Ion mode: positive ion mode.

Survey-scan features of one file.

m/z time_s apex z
227.012 90 8.4e1 -
113.021 90 8.4e1 -
393.975 91 3.0e2 1
437.966 91 2.7e2 -
230.990 91 9.8e1 -
129.015 92 2.5e2 -
138.999 92 2.5e2 -
157.012 92 9.9e1 -
111.006 92 8.3e1 -
337.085 93 2.3e2 2
123.040 108 3.0e2 1
322.078 109 4.7e2 -
643.156 109 3.7e2 -
322.584 109 1.3e2 -
130.047 109 9.0e1 -
330.055 110 1.2e2 -
332.129 110 1.4e2 -
101.020 113 1.6e2 -
147.040 113 8.8e1 -
182.072 113 6.3e2 -
165.049 113 4.4e2 -
613.147 113 3.0e2 1
307.073 113 2.9e2 2
136.072 113 2.7e2 -
183.079 113 1.0e2 -
484.112 113 9.7e1 -
346.048 114 1.3e2 -
407.988 114 8.9e1 -
269.104 119 3.9e2 -
136.057 119 3.1e2 -
132.093 123 5.9e2 -
152.053 123 1.3e2 -
284.094 123 8.1e1 -
133.101 123 8.8e1 -
346.106 127 1.4e2 -
229.151 130 1.1e2 -
261.141 131 1.2e2 -
568.123 132 8.7e1 -
538.120 138 1.0e2 -
120.071 153 7.1e2 -
167.086 153 2.3e2 -
121.080 153 1.5e2 -
131.047 153 8.5e1 -
384.109 159 1.4e2 -
281.145 160 1.5e2 -
219.129 164 2.0e2 -
219.046 171 1.4e2 -
203.134 171 1.6e2 -
233.144 171 1.2e2 -
235.139 174 1.0e2 -
474.163 176 5.5e2 1
298.090 183 9.6e1 -
231.165 185 9.6e1 -
235.140 186 2.0e2 -
229.152 186 1.0e2 -
448.182 189 7.2e2 1
700.142 189 9.6e1 -
205.091 192 4.7e2 -
189.068 192 2.0e2 -
561.228 196 2.0e2 1
338.080 198 3.6e2 -
265.148 201 9.3e1 -
231.165 201 2.6e2 -
611.144 211 8.7e1 -
347.124 214 2.1e2 -
580.129 216 1.5e2 -
582.141 217 2.2e3 1
1161.271 217 2.3e2 -
613.121 217 1.5e2 -
438.183 218 9.6e1 -
436.170 218 8.2e1 -
177.051 219 1.3e2 -
401.153 223 9.6e1 -
595.152 227 2.0e2 -
265.151 227 1.1e2 -
1215.196 228 1.1e2 -
1214.161 228 1.1e2 -
583.361 228 1.0e2 -
582.142 228 3.7e3 1
1161.269 228 3.3e2 -
580.131 228 2.2e2 -
613.131 228 2.1e2 1
563.126 228 2.1e2 1
1742.401 228 1.6e2 -
603.120 228 1.2e2 -
293.109 228 1.1e2 -
579.122 229 1.6e2 -
727.194 230 1.2e2 -
408.176 231 8.0e1 -
581.129 232 5.0e3 -
245.181 232 1.8e2 -
1145.279 233 1.5e2 1
566.145 233 2.8e3 1
547.132 233 2.5e2 -
587.125 234 9.9e1 -
233.079 234 1.2e2 -
612.153 236 2.2e3 1
449.097 236 1.5e2 1
664.061 236 1.3e2 -
665.066 236 9.6e1 -
209.147 236 8.3e1 -
633.131 236 8.2e1 -
664.052 236 1.3e2 -
643.142 236 1.0e2 -
515.131 237 1.1e2 -
757.204 238 9.1e1 -
727.194 238 2.4e2 -
355.061 239 1.7e2 -
595.153 240 3.0e2 1
337.044 240 1.0e3 1
355.057 241 1.7e2 -
209.148 242 9.6e1 -
652.788 242 1.3e2 -
587.129 243 1.3e2 1
1183.195 244 1.4e2 -
565.105 244 6.9e3 -
566.142 244 5.0e3 1
547.131 244 5.0e2 1
1129.277 244 4.7e2 1
1693.417 244 4.2e2 1
245.179 244 2.3e2 -
1747.324 244 9.0e1 1
727.191 245 1.1e2 1
956.113 245 1.0e2 1
339.053 246 1.7e3 -
340.066 246 5.0e2 1
470.242 247 1.9e2 -
611.148 247 1.6e2 -
449.092 247 1.8e3 -
450.101 247 5.4e2 1
566.144 250 3.2e3 1
618.051 250 8.9e1 -
547.133 250 3.5e2 1
1129.286 250 1.4e2 -
1182.185 250 9.7e1 1
1693.410 250 8.2e1 -
587.128 251 1.3e2 -
237.184 255 9.2e1 -
596.157 257 3.2e3 1
1243.233 257 1.2e2 -
433.103 258 2.8e2 1
648.065 258 2.0e2 -
649.067 258 1.6e2 -
617.137 258 1.3e2 1
1242.213 258 1.2e2 -
480.211 261 8.9e2 1
757.180 263 5.9e3 1
179.065 263 1.3e2 -
565.138 264 2.6e2 1
787.193 265 4.8e3 1
626.168 265 2.4e3 1
627.168 265 7.9e2 1
483.228 265 1.9e2 -
819.182 265 9.6e1 -
647.143 265 8.1e1 1
482.228 266 7.1e2 1
463.114 266 1.2e2 1
678.069 266 9.6e1 -
679.083 266 8.0e1 -
219.097 266 8.1e1 -
535.132 267 6.5e2 1
480.212 268 7.8e2 1
579.161 269 1.2e2 -
482.230 270 4.8e2 -
683.130 272 1.4e3 1
653.120 272 1.9e2 -
715.118 272 1.2e2 -
683.133 272 1.2e3 1
596.152 272 9.6e1 -
433.104 273 5.2e2 1
757.180 275 1.6e2 -
158.961 275 1.0e2 -
787.197 276 1.1e2 -
347.161 278 1.7e2 1
339.066 279 2.0e2 -
520.189 279 9.4e1 -
503.179 280 6.8e2 1
669.155 280 2.5e2 1
311.122 280 2.3e2 -
341.132 280 1.8e2 -
593.137 280 1.7e2 1
538.219 280 1.5e2 -
323.124 280 1.4e2 -
468.230 280 1.3e2 1
757.182 280 3.4e2 1
787.196 280 1.1e2 1
147.039 281 3.1e2 -
331.146 282 1.2e2 -
463.114 283 3.7e2 1
449.097 284 1.2e3 1
479.109 286 1.3e2 -
321.053 287 1.2e2 -
207.059 290 9.0e1 -
801.202 291 7.6e3 1
177.051 291 1.2e2 -
741.183 292 6.6e3 1
331.074 292 4.4e2 1
493.124 292 4.2e2 1
771.177 293 1.1e4 -
772.201 293 5.1e3 1
793.180 293 1.5e2 -
825.118 293 1.0e2 1
655.173 295 3.0e2 -
385.120 295 1.3e2 -
347.070 295 9.8e1 -
207.059 297 8.7e1 -
595.153 297 1.2e2 -
579.158 298 2.9e2 1
569.306 302 9.0e1 -
639.176 302 2.1e3 1
609.167 304 6.1e2 1
577.140 305 8.8e2 1
577.144 306 9.2e2 1
625.163 307 3.0e2 1
741.186 307 7.6e2 1
317.025 308 9.7e1 -
787.185 309 1.5e2 -
771.197 310 5.3e2 1
801.203 310 1.5e2 1
771.193 310 5.7e2 1
799.152 311 8.7e1 -
433.105 312 2.9e2 1
209.152 314 8.4e1 -
353.080 315 3.6e2 -
859.174 316 8.7e2 1
493.104 318 4.5e3 -
494.116 318 2.1e3 -
985.242 318 1.7e3 1
1038.151 318 1.4e2 -
492.122 318 1.3e2 -
1039.170 318 1.2e2 -
495.131 318 5.8e2 1
829.162 318 1.6e2 1
331.075 318 1.3e2 -
757.185 318 1.0e2 -
331.078 319 1.1e2 -
463.111 320 1.2e3 1
214.175 320 1.5e2 -
845.197 321 1.2e2 -
393.181 321 1.1e2 1
191.139 322 9.8e1 1
831.217 330 4.5e2 1
493.126 331 5.2e2 1
493.122 331 5.0e2 1
771.201 331 1.6e2 1
689.194 332 5.7e2 1
719.204 332 2.5e2 1
801.209 334 2.3e2 -
468.229 338 1.0e2 -
659.182 338 9.7e1 1
719.203 338 8.5e1 1
801.209 340 4.7e2 1
771.234 340 1.0e2 1
567.158 341 8.8e1 -
689.193 343 6.3e2 1
771.202 345 2.2e2 1
411.030 347 2.9e2 -
579.122 348 1.1e2 1
557.155 350 1.4e2 1
211.131 360 8.2e1 -
699.178 362 1.9e2 1
659.183 364 8.5e1 -
689.195 368 1.8e2 -
430.124 379 8.9e1 1
761.214 383 6.9e2 1
557.155 383 3.4e2 -
796.250 383 1.7e2 1
801.208 384 1.7e2 1
331.075 423 5.1e2 1
527.146 425 1.9e2 1
710.354 428 4.1e2 1
195.135 428 2.0e2 -
385.149 428 8.8e1 -
351.207 428 6.8e2 1
293.205 428 4.3e2 1
364.127 428 2.2e2 1
679.431 428 1.1e2 1
713.360 429 1.1e2 -
383.149 429 9.7e1 -
277.213 453 2.6e2 -
683.457 453 1.0e2 -
295.222 453 3.8e2 1
714.388 453 3.6e2 1
195.133 453 2.5e2 1
149.130 453 8.7e1 -
195.135 454 2.1e2 1
354.228 454 1.5e2 -
717.397 454 1.2e2 -
266.058 454 1.0e2 -
385.164 454 8.6e1 -
366.145 454 9.8e1 -
277.211 456 1.9e2 -
238.061 459 1.2e2 -
179.138 459 4.3e2 1
161.128 459 3.2e2 -
482.228 459 2.3e2 1
598.304 459 2.3e2 -
599.316 459 1.5e2 -
197.152 459 1.3e2 -
279.088 459 1.1e2 1
197.149 460 1.4e2 -
279.084 461 1.0e2 -
269.080 463 8.3e1 -
158.959 470 1.5e2 -
387.172 540 5.3e2 -
409.155 541 2.2e2 -
418.215 541 1.9e2 -
432.230 542 1.4e2 1
388.176 546 1.2e2 -
158.957 604 1.0e2 -
353.261 609 1.3e2 -
337.230 609 1.3e2 1
699.345 610 1.2e2 1
158.958 614 1.1e2 1
381.254 618 1.4e2 -
699.343 624 1.9e2 -
337.228 625 9.7e1 -
353.262 625 1.7e2 1
694.386 626 8.8e1 -
476.267 630 1.6e2 1
518.313 632 4.8e2 -
519.317 634 1.5e2 -
353.267 634 1.5e2 1
476.270 640 1.7e2 1
158.958 647 9.3e1 -
699.344 650 8.6e1 1
277.211 654 1.5e2 1
333.236 658 1.7e2 -
518.307 659 1.9e2 -
478.284 663 3.0e2 1
487.231 677 9.4e1 -
479.286 680 1.8e2 -
335.252 681 1.1e2 -
527.231 681 8.8e1 -
522.300 682 2.1e2 -
333.237 682 1.7e2 -
487.237 683 9.9e1 1
335.255 683 1.2e2 -
478.282 685 5.9e2 1
353.263 686 1.5e2 -
520.326 688 1.4e3 1
537.292 688 1.7e2 1
579.269 689 1.0e2 -
579.274 692 1.0e2 1
335.250 693 1.1e2 -
522.282 696 2.0e2 -
279.227 701 8.5e1 -
335.252 703 1.3e2 -
401.281 716 2.2e2 1
357.255 717 2.2e2 -
445.306 717 1.4e2 -
313.230 717 1.2e2 1
454.292 721 1.5e2 -
335.268 722 1.5e2 -
415.296 723 9.1e1 -
496.330 725 4.7e2 -
497.333 727 1.4e2 -
371.272 729 8.9e1 -
415.292 730 8.9e1 -
445.304 733 1.2e2 1
415.298 736 8.2e1 -
454.292 737 1.2e2 -
454.284 738 1.1e2 -
522.345 746 3.1e2 1
473.337 760 8.4e1 -
429.311 766 1.1e2 1
385.285 775 9.0e1 -
337.269 788 1.5e2 -
465.251 795 1.3e2 1
312.258 797 8.4e1 -
312.252 802 8.9e1 -
311.252 803 3.8e2 -
447.243 803 1.2e2 -
539.186 803 8.4e1 -
465.252 804 1.4e2 1
312.258 806 9.1e1 -
312.258 811 8.4e1 -
505.245 826 2.3e2 1
139.986 839 8.0e1 -
447.243 847 2.2e2 -
279.227 849 2.8e2 -
335.144 850 1.1e2 -
465.253 853 2.3e2 -
311.253 862 8.1e1 -
507.259 866 1.3e2 -
313.268 870 1.8e2 -
507.262 873 1.3e2 -
256.256 877 2.0e2 -
256.260 877 2.3e2 1
654.317 880 9.5e1 1
637.292 881 5.1e2 1
659.278 881 2.7e2 1
313.266 883 1.5e2 1
282.273 892 3.7e2 1
505.244 893 2.3e2 -
283.273 893 9.3e1 -
337.165 900 9.2e1 -
376.309 901 1.2e2 -
507.262 904 1.8e2 -
313.265 906 9.1e1 -
